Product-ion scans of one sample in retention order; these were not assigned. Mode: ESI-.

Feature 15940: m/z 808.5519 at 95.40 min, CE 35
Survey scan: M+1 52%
279.279 (100), 546.406 (14), 280.279 (13), 547.442 (4), 528.406 (3)

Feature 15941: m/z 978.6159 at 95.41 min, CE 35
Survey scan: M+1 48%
960.610 (100), 961.598 (53), 636.527 (20), 942.582 (13), 637.487 (10), 943.701 (8), 424.340 (4), 311.236 (3), 803.593 (2), 748.528 (2), 734.489 (2), 766.448 (2), 323.263 (2), 452.406 (2)

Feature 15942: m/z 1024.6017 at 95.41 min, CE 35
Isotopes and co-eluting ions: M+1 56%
1008.658 (100), 1007.584 (99), 990.588 (15), 989.614 (9), 665.534 (8), 683.501 (7), 684.427 (6), 664.509 (4), 339.203 (4), 795.492 (3), 666.522 (3), 813.479 (3), 796.475 (2), 452.478 (2)

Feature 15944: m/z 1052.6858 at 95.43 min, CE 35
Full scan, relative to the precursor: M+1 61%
1034.662 (100), 1035.666 (64), 710.524 (10), 1016.653 (9), 1017.721 (6), 836.531 (5), 711.638 (5), 452.378 (4), 808.563 (4), 339.284 (3), 854.553 (2), 877.732 (2), 818.548 (2), 837.584 (2)

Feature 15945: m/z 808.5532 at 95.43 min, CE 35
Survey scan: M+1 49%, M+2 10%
279.278 (100), 546.442 (15), 528.447 (3)

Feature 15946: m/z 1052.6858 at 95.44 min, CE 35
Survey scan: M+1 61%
1035.666 (100), 1036.657 (52), 1017.658 (9), 711.622 (6), 990.646 (5), 809.562 (4), 1018.747 (4), 837.517 (3), 710.624 (3), 712.586 (3), 339.342 (3), 452.378 (3), 819.625 (2), 453.400 (2)

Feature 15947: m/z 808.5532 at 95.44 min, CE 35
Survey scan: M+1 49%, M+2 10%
279.248 (100), 546.419 (13), 547.480 (3), 528.383 (3)

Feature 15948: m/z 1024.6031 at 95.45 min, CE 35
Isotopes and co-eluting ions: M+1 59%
1007.544 (100), 1008.586 (96), 990.589 (13), 989.609 (11), 665.586 (10), 683.529 (8), 684.480 (6), 664.487 (4), 682.504 (4), 339.377 (4), 666.570 (4), 357.288 (2), 795.434 (2), 796.562 (2)

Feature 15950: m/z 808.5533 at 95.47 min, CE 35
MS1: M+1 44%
279.271 (100), 546.381 (15), 528.365 (4)

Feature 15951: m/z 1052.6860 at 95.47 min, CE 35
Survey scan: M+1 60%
1035.655 (100), 1036.656 (60), 711.581 (9), 1017.619 (8), 1018.729 (5), 809.518 (4), 710.560 (4), 837.529 (4), 712.631 (3), 990.744 (3), 452.382 (3), 339.252 (2), 855.498 (2), 453.448 (2)

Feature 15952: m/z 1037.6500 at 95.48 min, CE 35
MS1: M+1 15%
1018.602 (100), 796.541 (83), 1019.702 (53), 814.549 (51), 795.563 (44), 797.533 (29), 813.587 (24), 815.543 (15), 794.584 (10), 812.776 (8), 778.505 (7), 1000.642 (5), 453.444 (4), 777.578 (4)

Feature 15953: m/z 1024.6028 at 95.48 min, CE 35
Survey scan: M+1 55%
1007.614 (100), 1008.626 (80), 989.589 (11), 990.566 (10), 683.504 (9), 665.541 (7), 684.510 (7), 664.574 (5), 666.585 (4), 682.547 (4), 357.271 (2), 339.217 (2), 813.506 (2), 452.452 (2)

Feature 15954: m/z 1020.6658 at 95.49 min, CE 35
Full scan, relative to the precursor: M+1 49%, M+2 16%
1002.606 (100), 984.574 (16), 678.677 (9), 794.485 (8), 776.567 (6), 780.579 (5), 452.462 (4), 339.353 (4), 812.572 (2), 845.592 (2), 798.522 (2), 665.571 (2), 683.511 (1), 940.645 (1)

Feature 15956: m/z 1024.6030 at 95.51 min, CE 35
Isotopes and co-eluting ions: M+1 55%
1006.500 (100), 988.601 (14), 664.528 (10), 682.537 (9), 812.522 (3), 794.496 (2), 470.326 (2), 339.302 (2), 357.246 (2), 683.453 (2), 452.364 (2), 980.663 (2), 849.611 (1)

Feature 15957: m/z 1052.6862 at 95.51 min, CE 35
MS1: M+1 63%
1035.678 (100), 1036.629 (45), 1017.634 (7), 711.575 (7), 837.508 (4), 1018.716 (4), 710.602 (4), 809.584 (3), 712.662 (2), 339.384 (2), 855.513 (2), 990.638 (2), 453.360 (2), 878.684 (2)

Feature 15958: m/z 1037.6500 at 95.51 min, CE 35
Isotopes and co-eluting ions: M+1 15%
1018.614 (100), 796.539 (76), 1019.617 (48), 814.558 (43), 795.581 (41), 797.547 (26), 813.587 (26), 815.603 (12), 794.601 (9), 778.569 (8), 1000.548 (5), 812.568 (5), 694.640 (5), 792.510 (4)

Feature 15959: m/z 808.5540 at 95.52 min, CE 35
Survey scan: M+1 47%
279.207 (100), 546.358 (18), 528.330 (4)

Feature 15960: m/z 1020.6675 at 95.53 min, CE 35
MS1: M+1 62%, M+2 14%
1002.637 (100), 984.675 (18), 678.638 (11), 794.543 (8), 780.616 (7), 776.551 (7), 452.413 (5), 339.331 (5), 812.604 (4), 665.610 (2), 798.615 (2), 889.516 (1), 683.524 (1), 845.646 (1)

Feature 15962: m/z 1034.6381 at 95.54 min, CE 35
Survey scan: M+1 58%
794.511 (100), 1016.562 (89), 812.538 (50), 776.604 (12), 452.368 (9), 692.617 (6), 998.668 (5), 790.446 (5), 470.447 (4), 683.538 (2), 665.505 (2), 568.420 (2), 859.677 (2), 903.412 (1)

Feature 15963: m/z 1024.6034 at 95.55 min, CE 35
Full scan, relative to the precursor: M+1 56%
1006.495 (100), 988.575 (14), 682.461 (9), 664.572 (9), 339.252 (4), 357.229 (4), 794.567 (3), 470.357 (3), 452.324 (2), 812.544 (2), 683.400 (2), 849.615 (2), 944.640 (1), 701.517 (1)

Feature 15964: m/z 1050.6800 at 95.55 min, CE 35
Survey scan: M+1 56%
1032.599 (100), 708.542 (14), 452.458 (14), 794.524 (10), 1014.746 (8), 776.594 (6), 806.608 (3), 1014.130 (2), 875.621 (2), 665.500 (2), 323.342 (2), 1006.259 (1), 919.786 (1), 663.646 (1)

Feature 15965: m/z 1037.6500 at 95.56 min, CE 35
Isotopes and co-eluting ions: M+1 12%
1019.671 (100), 796.537 (72), 1018.576 (70), 797.537 (45), 814.558 (44), 795.552 (40), 815.553 (26), 813.550 (19), 794.710 (13), 778.560 (6), 779.537 (6), 1001.714 (6), 694.545 (5), 452.498 (5)

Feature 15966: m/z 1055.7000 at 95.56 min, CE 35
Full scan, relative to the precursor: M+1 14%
1036.671 (100), 1037.647 (37), 1018.676 (7), 712.617 (6), 1019.770 (4), 711.573 (4), 810.540 (3), 838.532 (3), 453.364 (2), 820.579 (2), 856.609 (2), 991.732 (2), 837.668 (2), 809.581 (2)

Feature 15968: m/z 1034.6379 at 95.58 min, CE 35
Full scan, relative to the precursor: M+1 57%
794.506 (100), 1016.573 (82), 812.517 (51), 776.542 (11), 452.441 (8), 998.666 (6), 692.476 (5), 470.338 (5), 790.401 (4), 568.402 (2), 665.436 (2), 683.603 (2), 903.498 (1), 663.552 (1)

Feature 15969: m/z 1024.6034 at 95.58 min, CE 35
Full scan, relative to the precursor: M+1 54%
1006.531 (100), 988.515 (15), 664.555 (10), 682.495 (9), 339.296 (3), 794.459 (3), 357.348 (3), 812.501 (3), 683.436 (2), 452.419 (2), 470.418 (2), 849.478 (2), 341.036 (1), 893.755 (1)

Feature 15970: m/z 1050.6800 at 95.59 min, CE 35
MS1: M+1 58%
1032.740 (100), 708.573 (18), 452.426 (15), 1032.035 (13), 794.497 (10), 1014.570 (8), 776.511 (8), 919.715 (4), 339.345 (3), 806.669 (3), 862.822 (2), 875.817 (2), 683.658 (2), 323.239 (2)

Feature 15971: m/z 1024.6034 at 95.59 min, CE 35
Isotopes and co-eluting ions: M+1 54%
1006.573 (100), 1007.560 (75), 988.537 (14), 989.577 (10), 664.566 (10), 682.534 (10), 683.536 (7), 665.553 (4), 339.278 (4), 357.301 (4), 812.575 (3), 470.423 (2), 452.440 (2), 794.452 (2)

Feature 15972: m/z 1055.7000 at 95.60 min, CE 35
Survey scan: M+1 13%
1036.663 (100), 1037.646 (69), 1018.702 (8), 712.627 (6), 711.632 (5), 1019.659 (5), 838.522 (4), 810.560 (4), 991.619 (3), 713.644 (3), 809.628 (2), 839.633 (2), 820.571 (2), 879.664 (2)

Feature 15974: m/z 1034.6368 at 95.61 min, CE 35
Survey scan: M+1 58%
794.515 (100), 1016.646 (86), 812.513 (49), 776.613 (12), 452.464 (9), 692.620 (6), 998.622 (5), 470.409 (4), 790.569 (3), 683.612 (2), 665.511 (2), 836.572 (2), 859.591 (2), 568.427 (1)

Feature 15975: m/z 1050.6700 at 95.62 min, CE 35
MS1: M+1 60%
1032.661 (100), 1014.692 (14), 708.658 (10), 452.368 (10), 794.570 (5), 776.504 (3), 665.493 (3), 805.839 (3), 875.762 (2), 919.655 (2), 453.283 (1), 683.554 (1), 512.337 (1)

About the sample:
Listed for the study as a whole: food metagenome, blank sample
Instrument: LTQ-FT (Thermo Fisher Scientific)
This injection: food: Natto; organism: food metagenome
Title: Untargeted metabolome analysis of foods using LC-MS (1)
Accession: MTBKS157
